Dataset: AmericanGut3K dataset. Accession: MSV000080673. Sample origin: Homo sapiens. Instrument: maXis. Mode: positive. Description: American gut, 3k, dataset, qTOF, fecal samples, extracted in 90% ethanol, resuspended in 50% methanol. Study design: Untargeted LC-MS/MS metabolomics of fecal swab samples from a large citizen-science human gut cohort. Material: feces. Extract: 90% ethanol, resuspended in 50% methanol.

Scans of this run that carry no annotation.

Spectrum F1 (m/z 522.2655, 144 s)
<mz>86.0965 164.1045 194.1168 201.1001 212.1275 213.1285 230.1400 231.1436 248.1540 277.1908 279.2113 289.1918 307.2020 325.1373 325.2151 343.2285 369.6566 420.2112 438.2246 439.2297 443.1843 450.2283 468.2383 469.2335 486.2371 504.2595 505.2611 522.2631</mz>
<ab>0.12 0.24 0.27 0.11 0.44 0.14 0.77 0.23 0.18 0.23 0.15 0.10 0.13 0.13 0.26 0.12 0.09 0.17 1.00 0.47 0.11 0.17 0.52 0.22 0.17 0.44 0.25 0.51</ab>

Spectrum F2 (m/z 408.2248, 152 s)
<mz>103.1234 126.1282 127.1318 359.2191 389.2069 408.2244</mz>
<ab>0.05 1.00 0.13 0.07 0.02 0.22</ab>

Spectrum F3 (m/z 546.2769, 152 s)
<mz>129.1030 130.0823 147.1104 158.0977 168.0671 183.0752 184.1490 187.1087 188.1428 209.0893 212.1093 212.1374 229.1318 231.1137 239.1309 248.1738 272.1602 274.1084 275.1204 300.1212 340.1357 367.2040 385.1634 403.6761 421.2036 440.1499 543.2346 546.2800</mz>
<ab>0.11 0.09 0.14 0.08 0.08 0.09 0.11 0.15 0.10 0.09 0.08 0.08 0.12 0.21 0.08 0.10 0.38 0.09 0.10 0.09 0.09 0.09 0.08 0.10 0.12 0.09 0.08 1.00</ab>

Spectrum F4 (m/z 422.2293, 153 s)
<mz>100.0741 101.0608 103.1251 117.0993 118.0868 119.0903 119.1190 120.0843 126.0940 136.0744 164.0715 182.0814 183.0855</mz>
<ab>0.04 0.07 0.02 0.02 1.00 0.06 0.10 0.03 0.02 0.04 0.14 0.27 0.03</ab>

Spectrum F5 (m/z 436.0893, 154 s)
<mz>98.0584 133.0916 134.0265 134.0806 138.0173 140.1062 155.0396 166.0490 170.0977 173.0941 182.0845 189.0285 190.0245 204.1274 207.0836 249.1830 259.0751 271.1664 273.0710 303.1575 304.0010 311.6858 320.1213 321.0094 373.1973 419.1977 434.1952 436.0872</mz>
<ab>0.10 0.07 0.10 0.17 0.10 0.32 1.00 0.07 0.10 0.07 0.11 0.56 0.07 0.09 0.09 0.08 0.23 0.07 0.08 0.07 0.08 0.07 0.08 0.07 0.38 0.10 0.09 0.91</ab>

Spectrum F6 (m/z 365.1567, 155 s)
<mz>305.1586 363.1634 365.1586</mz>
<ab>0.11 1.00 0.73</ab>

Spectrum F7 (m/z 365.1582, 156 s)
<mz>305.1582 306.1631 363.1623 365.1586</mz>
<ab>0.11 0.05 1.00 0.21</ab>

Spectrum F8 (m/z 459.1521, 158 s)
<mz>126.0924 128.1072 129.1097 132.0613 138.0792 146.0401 152.0700 156.1011 170.0773 207.0686 212.1271 230.1184 233.1022 254.0579 260.1098 283.1702 298.1711 343.1878 377.1411 378.2001 379.1633 380.1591 381.1633 382.1565 408.2185 442.1595 457.1432 459.1570</mz>
<ab>0.27 0.86 0.14 0.05 0.06 0.07 0.09 0.07 0.06 0.06 0.07 0.08 0.09 0.05 0.07 0.06 0.08 0.06 0.25 0.09 0.54 0.09 0.15 0.07 0.07 0.08 0.56 1.00</ab>

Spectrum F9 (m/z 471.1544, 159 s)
<mz>124.0764 126.0915 138.0926 139.0917 140.1067 142.1246 154.0861 155.0867 156.1012 170.0626 183.1130 312.1927 335.1647 371.1337 387.1525 389.1467 390.1418 391.1365 393.1238 393.1652 405.1398 406.1476 407.1573 408.1614 409.1523 410.1703 453.2348 471.1536</mz>
<ab>0.05 0.06 0.50 0.06 0.11 0.05 0.40 0.04 0.10 0.06 0.06 0.04 0.05 0.14 0.04 0.34 0.04 0.15 0.05 0.04 0.39 0.11 1.00 0.22 0.27 0.05 0.05 0.25</ab>

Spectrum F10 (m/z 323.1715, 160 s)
<mz>90.0554 126.1230 132.0774 132.1012 133.1052 134.0598 136.0959 140.0751 164.1097 165.1085 176.0692 181.0987 182.0903 186.0915 187.0646 192.1002 193.1055 219.0797 226.1138 228.1190 229.1325 255.0809 261.1206 269.1626 275.1785 293.1288 307.6657 321.1809</mz>
<ab>0.14 0.11 1.00 0.16 0.10 0.10 0.12 0.10 0.17 0.19 0.10 0.47 0.18 0.29 0.11 0.63 0.17 0.11 0.12 0.11 0.14 0.11 0.11 0.11 0.10 0.11 0.11 0.20</ab>

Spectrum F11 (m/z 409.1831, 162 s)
<mz>112.1115 349.1800 350.1856 363.1632 407.1888 409.1832</mz>
<ab>0.02 0.10 0.02 0.03 1.00 0.66</ab>

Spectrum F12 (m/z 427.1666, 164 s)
<mz>110.0972 111.0815 128.1071 129.1109 182.0626 224.0694 226.0681 252.0599 272.0765 379.1611 380.1679 381.1591 425.1889 427.1664</mz>
<ab>0.02 0.02 0.88 0.09 0.02 0.04 0.02 0.04 0.02 0.19 0.03 0.04 0.05 1.00</ab>

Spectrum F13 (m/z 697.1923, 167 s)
<mz>128.1078 129.1113 146.0401 226.0708 272.0721 280.1737 339.1535 379.1627 380.1718 381.1608 411.1591 427.1658 428.1670 429.1665 430.1675</mz>
<ab>0.24 0.02 0.02 0.03 0.06 0.02 0.03 0.10 0.05 0.04 0.02 1.00 0.20 0.39 0.07</ab>

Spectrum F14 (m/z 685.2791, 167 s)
<mz>89.0599 133.0854 156.0119 177.1128 221.1375 265.1658 271.0346 272.0438 371.2276 415.2539 416.2572 417.2647</mz>
<ab>0.21 0.27 0.09 0.09 0.03 0.02 0.07 0.02 0.03 1.00 0.21 0.03</ab>

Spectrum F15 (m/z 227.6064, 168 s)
<mz>102.0541 104.0310 114.0547 116.0098 116.0730 118.0392 119.0041 126.0419 139.0513 139.9703 141.0199 145.0187 145.9268 148.0571 161.0650 163.0285 175.0292 177.0329 180.1304 183.0768 184.0785 189.0394 192.9399 205.0123 205.0916 207.0548 225.0690</mz>
<ab>0.04 0.08 0.05 0.04 0.03 0.04 0.04 0.04 0.10 0.06 0.07 0.20 0.04 0.04 0.37 0.19 0.04 0.03 0.05 0.30 0.06 0.23 0.04 0.04 1.00 0.18 0.10</ab>

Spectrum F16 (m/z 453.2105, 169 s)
<mz>393.2103 394.2141 451.2151 453.2113</mz>
<ab>0.12 0.02 1.00 0.27</ab>

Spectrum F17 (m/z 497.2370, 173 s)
<mz>110.1020 115.0516 116.0729 182.0823 189.0906 215.1443 233.0660 245.0528 297.0548 300.1180 321.1165 322.0887 340.0952 348.1247 364.2305 371.1311 404.1964 423.6898 437.1553 448.1459 453.1274 478.2029 479.1567 494.1438 494.2448 495.1358 495.2345 497.2371</mz>
<ab>0.01 0.01 0.01 0.01 0.01 0.01 0.01 0.01 0.01 0.01 0.01 0.01 0.01 0.01 0.01 0.01 0.01 0.01 0.01 0.01 0.01 0.01 0.01 0.01 0.01 0.02 0.03 1.00</ab>

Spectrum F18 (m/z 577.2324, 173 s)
<mz>164.0692 218.0477 220.0643 230.0885 245.0695 246.0521 260.0597 261.0652 281.0743 341.1535 363.1418 364.1653 365.1726 373.1443 384.1731 385.1724 401.2011 402.1810 403.1866 404.1849 425.2033 443.2006 454.1483 459.2792 495.2469 559.2115 575.2738 577.2313</mz>
<ab>0.03 0.03 0.04 0.04 0.04 0.04 0.18 0.03 0.04 0.16 0.03 0.07 0.03 0.07 0.48 0.07 0.16 0.43 0.19 0.04 0.07 0.05 0.04 0.10 0.04 0.06 0.04 1.00</ab>

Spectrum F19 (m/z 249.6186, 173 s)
<mz>89.0586 111.0433 126.0450 145.0195 148.0578 161.0654 163.0289 174.0738 183.0787 189.0441 205.0927 207.0543 208.0569 227.1044 233.0683</mz>
<ab>0.05 0.04 0.04 0.16 0.05 0.29 0.17 0.05 0.15 0.37 0.32 0.30 0.04 1.00 0.17</ab>

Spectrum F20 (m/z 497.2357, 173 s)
<mz>120.0806 122.1012 153.1075 155.0769 170.1176 258.1091 265.1708 298.0899 347.1210 360.1256 364.1086 367.1657 437.1577 454.2020 480.1564 495.1238 495.2405 497.2360</mz>
<ab>0.01 0.01 0.01 0.01 0.02 0.01 0.01 0.01 0.01 0.01 0.01 0.01 0.01 0.01 0.01 0.01 0.04 1.00</ab>

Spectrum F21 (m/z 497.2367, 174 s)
<mz>437.2371 438.2437 495.2412 497.2378</mz>
<ab>0.09 0.02 1.00 0.68</ab>

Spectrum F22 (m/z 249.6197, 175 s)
<mz>117.0396 120.0832 126.0433 135.0576 139.0521 145.0167 148.0564 151.1061 161.0649 163.0237 165.0488 168.0807 168.1065 183.0836 189.0482 190.1023 192.1152 193.0685 197.0863 198.0832 205.0904 207.0243 207.0522 215.0651 218.1071 227.1046 231.0280 233.0706</mz>
<ab>0.05 0.08 0.05 0.05 0.08 0.24 0.11 0.06 0.35 0.09 0.06 0.05 0.09 0.10 0.34 0.06 0.05 0.06 0.05 0.05 0.24 0.05 0.38 0.06 0.05 1.00 0.05 0.46</ab>

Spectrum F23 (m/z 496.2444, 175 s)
<mz>437.2349 438.2368 460.1812 496.2446</mz>
<ab>0.62 0.13 0.03 1.00</ab>

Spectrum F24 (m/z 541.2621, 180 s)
<mz>481.2596 482.2635 539.2672 541.2624</mz>
<ab>0.11 0.03 1.00 0.71</ab>

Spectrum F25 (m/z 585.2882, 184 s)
<mz>95.0735 109.1003 129.1009 132.0672 135.1162 155.0716 175.0367 186.0761 187.1067 229.1127 276.1605 286.1706 290.0486 293.1444 310.1462 375.1044 375.1630 456.2311 509.1930 520.2288 525.2849 526.2961 528.2955 570.2220 583.2065 583.2933 583.3484 585.2889</mz>
<ab>0.01 0.01 0.01 0.01 0.01 0.01 0.01 0.01 0.01 0.01 0.01 0.01 0.01 0.01 0.01 0.01 0.01 0.01 0.01 0.01 0.01 0.01 0.01 0.01 0.02 0.04 0.01 1.00</ab>

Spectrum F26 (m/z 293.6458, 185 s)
<mz>89.0606 100.0836 139.0535 145.0188 149.9403 158.1158 161.0643 162.0641 163.0302 174.0745 177.1171 181.0399 183.0760 189.0426 196.0876 205.0955 207.0538 218.0975 227.1051 233.0712 240.1127 249.1198 251.0790 252.0826 256.8814 271.1315 276.1295 277.0955</mz>
<ab>0.11 0.07 0.20 0.31 0.06 0.10 0.31 0.06 0.23 0.23 0.07 0.09 0.10 0.29 0.31 0.21 0.19 0.29 0.11 0.60 0.14 0.48 0.62 0.08 0.06 1.00 0.06 0.36</ab>

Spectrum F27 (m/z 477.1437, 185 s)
<mz>120.0775 133.0872 138.0879 175.1066 199.1801 236.0762 269.1595 288.1075 289.1183 293.1435 321.1370 329.1752 382.1899 403.2741 404.2764 439.1495 440.1539 441.1668 442.1681 443.1749 456.2260 457.1562 459.2819 460.2929 474.2025 475.1282 475.2257 477.1431</mz>
<ab>0.04 0.07 0.06 0.06 0.03 0.08 0.03 0.05 0.03 0.03 0.04 0.05 0.03 0.03 0.04 0.11 0.03 0.71 0.14 0.03 0.04 0.08 0.08 0.06 0.03 0.14 0.08 1.00</ab>

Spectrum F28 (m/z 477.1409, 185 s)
<mz>89.0612 140.0717 175.1109 236.0746 262.0862 286.0950 288.1032 310.1637 327.1267 349.1371 351.1550 370.1763 382.1849 439.1509 440.1528 441.1669 442.1705 442.2101 443.1677 443.2133 456.1512 456.6516 457.1467 459.2706 474.1254 475.1270 475.2335 477.1425</mz>
<ab>0.04 0.03 0.06 0.12 0.03 0.04 0.03 0.02 0.03 0.02 0.02 0.02 0.07 0.32 0.07 0.51 0.10 0.04 0.06 0.03 0.03 0.03 0.05 0.04 0.03 0.46 0.03 1.00</ab>

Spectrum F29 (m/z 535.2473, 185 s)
<mz>124.1127 176.0510 190.0670 216.0843 230.1029 242.0993 293.0993 293.1473 308.1441 319.1107 336.1790 343.1128 375.1663 387.1869 396.2123 414.2102 423.1732 424.1723 425.1683 430.2089 439.2042 499.2244 500.2305 509.1062 517.2372 532.2210 533.2252 535.2435</mz>
<ab>0.28 0.04 0.12 0.13 0.07 0.07 0.14 0.05 0.05 0.04 0.17 0.05 0.10 0.05 0.08 0.05 1.00 0.27 0.27 0.11 0.08 0.05 0.05 0.08 0.08 0.04 0.18 0.47</ab>

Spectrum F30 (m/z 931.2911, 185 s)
<mz>154.0875 290.1244 329.1718 349.1381 351.1423 405.1406 421.1443 434.1581 439.1505 440.1521 441.1074 441.1626 442.1683 443.1688 454.1517 455.1587 457.1304 475.0417 475.1274 476.1300 477.1415 478.1447 478.2041 478.2306 479.1378 480.1416 481.1329 699.1949</mz>
<ab>0.02 0.02 0.02 0.04 0.02 0.04 0.02 0.02 0.55 0.12 0.02 0.29 0.11 0.02 0.02 0.09 0.03 0.03 1.00 0.30 0.76 0.17 0.02 0.02 0.20 0.06 0.03 0.02</ab>

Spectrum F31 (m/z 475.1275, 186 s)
<mz>133.0854 138.0908 236.0737 248.1102 290.1234 303.1364 307.0983 329.1638 349.1381 351.1462 369.1741 391.1641 393.1092 394.1677 395.2262 417.1760 439.1505 440.1546 441.1653 442.1956 455.1419 456.1391 459.2863 460.2236 460.2799 473.1879 473.2650 475.1282</mz>
<ab>0.03 0.03 0.05 0.02 0.03 0.03 0.02 0.03 0.03 0.03 0.03 0.03 0.02 0.02 0.04 0.02 0.89 0.14 0.18 0.03 0.03 0.04 0.04 0.02 0.02 0.04 0.03 1.00</ab>

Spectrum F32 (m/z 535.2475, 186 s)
<mz>116.0712 124.1120 125.1150 190.0685 216.0836 224.0696 230.1017 293.0933 319.1151 336.1788 337.1823 338.1699 343.1145 345.1256 354.1874 375.1674 396.2004 414.2041 423.1718 424.1759 425.1674 430.2101 439.2035 499.2244 500.2292 517.2431 533.2363 535.2479</mz>
<ab>0.04 0.39 0.04 0.04 0.06 0.04 0.04 0.07 0.07 0.18 0.05 0.04 0.05 0.04 0.05 0.08 0.10 0.05 1.00 0.23 0.23 0.04 0.13 0.05 0.05 0.06 0.12 0.51</ab>

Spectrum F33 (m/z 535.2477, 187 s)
<mz>124.1130 125.1157 190.0692 216.0856 242.1009 293.0963 294.1010 310.1616 319.1117 331.1146 336.1813 337.1825 343.1116 345.1232 354.1838 375.1736 378.1857 396.2015 414.2117 423.1722 424.1769 425.1702 430.2067 432.2234 439.2055 499.2251 518.2411 535.2466</mz>
<ab>0.24 0.03 0.11 0.08 0.08 0.17 0.03 0.05 0.11 0.03 0.18 0.04 0.07 0.06 0.04 0.05 0.05 0.08 0.08 1.00 0.16 0.20 0.03 0.04 0.13 0.08 0.04 0.47</ab>

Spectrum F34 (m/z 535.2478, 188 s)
<mz>124.1126 190.0709 216.0832 229.0890 293.0959 294.1300 310.1621 319.1121 336.1776 337.1837 343.1095 345.1320 354.1898 375.1704 396.2000 414.2122 423.1720 424.1763 425.1700 426.1660 432.2188 439.2045 481.2203 499.2281 500.2423 517.2379 533.2270 535.2472</mz>
<ab>0.28 0.11 0.06 0.02 0.12 0.02 0.04 0.06 0.08 0.03 0.04 0.03 0.02 0.07 0.07 0.03 1.00 0.18 0.22 0.02 0.03 0.07 0.03 0.10 0.03 0.04 0.04 0.54</ab>

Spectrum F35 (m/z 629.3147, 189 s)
<mz>89.0584 116.0726 204.0636 218.0228 231.0994 271.1310 288.1328 300.1313 315.1574 324.1824 329.0934 343.1397 349.2034 423.1575 426.1776 427.1841 463.1649 466.1272 497.2578 562.1619 569.2226 569.2972 577.7292 612.2717 626.2589 627.2542 627.3244 629.3143</mz>
<ab>0.01 0.01 0.01 0.01 0.01 0.01 0.01 0.01 0.02 0.01 0.01 0.01 0.01 0.01 0.01 0.01 0.01 0.01 0.01 0.01 0.01 0.01 0.01 0.01 0.01 0.01 0.05 1.00</ab>

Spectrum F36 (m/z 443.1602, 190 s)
<mz>112.1130 113.1159 140.1071 206.0573 224.0685 226.0670 252.0656 304.0607 335.1716 345.1550 361.1516 363.1684 364.1704 365.1653 366.1679 377.1457 377.1828 440.1611 441.1645 443.1621</mz>
<ab>0.42 0.04 0.03 0.02 0.06 0.02 0.02 0.01 0.01 0.01 0.02 0.34 0.06 0.09 0.01 0.01 0.01 0.01 0.13 1.00</ab>

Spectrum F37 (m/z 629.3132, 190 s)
<mz>569.3173 570.3201 627.3198 629.3138</mz>
<ab>0.13 0.04 1.00 0.63</ab>

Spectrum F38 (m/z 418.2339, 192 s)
<mz>130.0652 147.0919 161.1102 166.0862 167.0939 175.0878 179.0917 193.0976 194.1015 205.0963 207.1125 215.1167 275.1399 276.1470 293.1502 294.1573 295.1586 416.2211 418.2339</mz>
<ab>0.02 0.02 0.02 0.04 0.01 0.02 0.01 0.11 0.02 0.02 0.04 0.03 0.03 0.02 0.20 0.73 0.13 0.02 1.00</ab>

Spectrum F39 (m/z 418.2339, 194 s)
<mz>132.0793 147.0927 166.0862 175.0865 179.0953 193.0967 194.0972 207.1138 215.1203 229.1347 257.1288 275.1413 276.1450 277.1543 293.1498 294.1570 295.1627 416.2146 418.2335</mz>
<ab>0.02 0.04 0.03 0.04 0.03 0.11 0.02 0.06 0.03 0.03 0.02 0.04 0.02 0.02 0.22 0.78 0.12 0.02 1.00</ab>

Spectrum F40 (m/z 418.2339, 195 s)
<mz>166.0848 175.0876 193.0980 207.1150 248.1509 249.1601 257.1278 275.1401 276.1496 293.1494 294.1574 295.1602 418.2335</mz>
<ab>0.03 0.02 0.13 0.04 0.01 0.01 0.02 0.02 0.02 0.14 0.67 0.11 1.00</ab>

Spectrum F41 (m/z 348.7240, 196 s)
<mz>80.0535 87.0460 89.0601 90.0637 102.0675 122.0632 124.0805 130.0647 131.0726 133.0859 134.0889 144.0776 146.0934 155.0995 166.0905 177.1124 178.1196 188.1013 199.1267 210.1166 221.1398 239.1461 243.1535 265.1629 301.1548 309.2011 340.2094 347.1684</mz>
<ab>0.05 0.05 1.00 0.06 0.11 0.03 0.14 0.04 0.03 0.73 0.05 0.22 0.03 0.22 0.19 0.48 0.03 0.11 0.14 0.05 0.19 0.04 0.06 0.03 0.02 0.03 0.13 0.05</ab>

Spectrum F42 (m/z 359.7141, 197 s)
<mz>87.0457 89.0599 102.0699 131.0703 133.0851 144.0771 145.0172 155.1024 166.0903 174.0740 175.0972 177.1115 188.1034 210.1172 221.1351 232.1270 233.0693 240.1150 251.0769 254.1420 262.1237 277.0947 293.1372 337.1673 341.2081 351.2001 351.6981 352.1983</mz>
<ab>0.09 1.00 0.07 0.06 0.71 0.50 0.05 0.06 0.72 0.06 0.06 0.37 0.53 0.22 0.14 0.15 0.19 0.11 0.09 0.14 0.07 0.10 0.07 0.17 0.10 0.58 0.11 0.08</ab>

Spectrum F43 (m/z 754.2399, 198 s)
<mz>124.1137 126.1282 127.1299 136.0634 250.0930 251.0971 254.1526 268.0961 403.2674 404.2697 407.1823 454.9318 457.1530 458.1566 487.1421 488.1488 489.1413 490.1424 505.1520 506.1598 507.1466 571.1889 601.1834 619.1807 621.1903 641.3766 736.2287 754.2411</mz>
<ab>0.04 1.00 0.08 0.22 0.26 0.04 0.07 0.07 0.04 0.04 0.05 0.04 0.12 0.04 0.77 0.14 0.27 0.07 0.26 0.06 0.08 0.04 0.04 0.12 0.05 0.05 0.08 0.78</ab>

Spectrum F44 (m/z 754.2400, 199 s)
<mz>126.1271 136.0622 140.1061 210.1246 250.0930 251.1006 254.1501 268.1052 301.1184 303.1331 304.1447 328.1666 361.1768 391.1647 425.1920 458.1565 487.1409 488.1493 489.1348 505.1507 507.1614 525.0234 528.2711 619.1897 621.1819 641.3472 739.2383 754.2420</mz>
<ab>1.00 0.12 0.08 0.09 0.23 0.18 0.16 0.08 0.12 0.09 0.08 0.09 0.08 0.12 0.13 0.10 0.88 0.27 0.25 0.27 0.16 0.09 0.10 0.08 0.10 0.12 0.08 0.47</ab>

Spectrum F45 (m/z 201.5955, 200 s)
<mz>81.0725 84.0819 110.0585 110.0964 123.0848 124.0754 125.0853 126.0925 127.0930 132.0851 136.0748 140.1003 147.0890 160.0772 161.1091 166.0850 168.1059 177.0224 177.1043 178.0898 179.0948 191.0606 193.0985 195.1139</mz>
<ab>0.10 0.16 0.16 0.42 0.10 0.15 1.00 0.44 0.10 0.11 0.11 0.41 0.19 0.14 0.10 0.27 0.10 0.09 0.10 0.10 0.18 0.12 0.22 0.61</ab>

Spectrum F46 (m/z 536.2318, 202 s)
<mz>114.0682 124.1138 125.1160 132.0982 152.0559 166.0882 180.1071 233.1383 252.0614 285.1227 333.1564 375.1636 423.1724 424.1744 425.1699 426.1645 494.7721 498.2358 534.2099 536.2256</mz>
<ab>0.04 0.20 0.04 0.03 0.03 0.02 0.03 0.02 0.02 0.02 0.04 0.03 1.00 0.18 0.37 0.03 0.02 0.03 0.05 0.05</ab>

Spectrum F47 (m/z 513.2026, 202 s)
<mz>89.0615 124.1129 126.1304 168.1394 214.1445 215.1489 216.1488 375.1688 423.1748 424.1885 425.1707 455.1642 457.1550 465.1984 513.2048</mz>
<ab>0.02 0.04 0.03 0.05 1.00 0.10 0.03 0.02 0.06 0.02 0.02 0.10 0.04 0.05 0.69</ab>

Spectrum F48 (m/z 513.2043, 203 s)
<mz>124.1152 126.1291 168.1398 214.1443 215.1484 423.1693 457.1689 465.2000 513.2038</mz>
<ab>0.03 0.04 0.06 1.00 0.20 0.04 0.02 0.05 0.60</ab>

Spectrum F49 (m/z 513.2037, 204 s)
<mz>126.1282 168.1378 214.1442 215.1479 216.1534 423.1795 465.2022 513.2040</mz>
<ab>0.02 0.04 1.00 0.14 0.02 0.03 0.04 0.66</ab>

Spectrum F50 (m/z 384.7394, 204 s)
<mz>80.0546 84.0818 87.0421 89.0597 90.0618 102.0694 107.0700 110.0750 111.0746 116.1102 124.0808 126.1259 131.0697 133.0854 135.1042 151.0975 155.0988 164.1061 177.1125 199.1238 221.1383 222.1486 243.1559 260.1479 265.1615 283.1726 365.1872 383.1193</mz>
<ab>0.18 0.03 0.12 1.00 0.06 0.20 0.03 0.05 0.05 0.04 0.19 0.04 0.06 0.67 0.05 0.04 0.20 0.07 0.36 0.06 0.23 0.04 0.04 0.06 0.05 0.04 0.04 0.07</ab>

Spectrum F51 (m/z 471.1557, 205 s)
<mz>140.1074 141.1109 319.1443 331.1411 373.1519 391.1636 392.1671 393.1607 394.1624 469.2087 471.1555</mz>
<ab>1.00 0.07 0.03 0.03 0.10 0.98 0.18 0.29 0.03 0.03 0.07</ab>
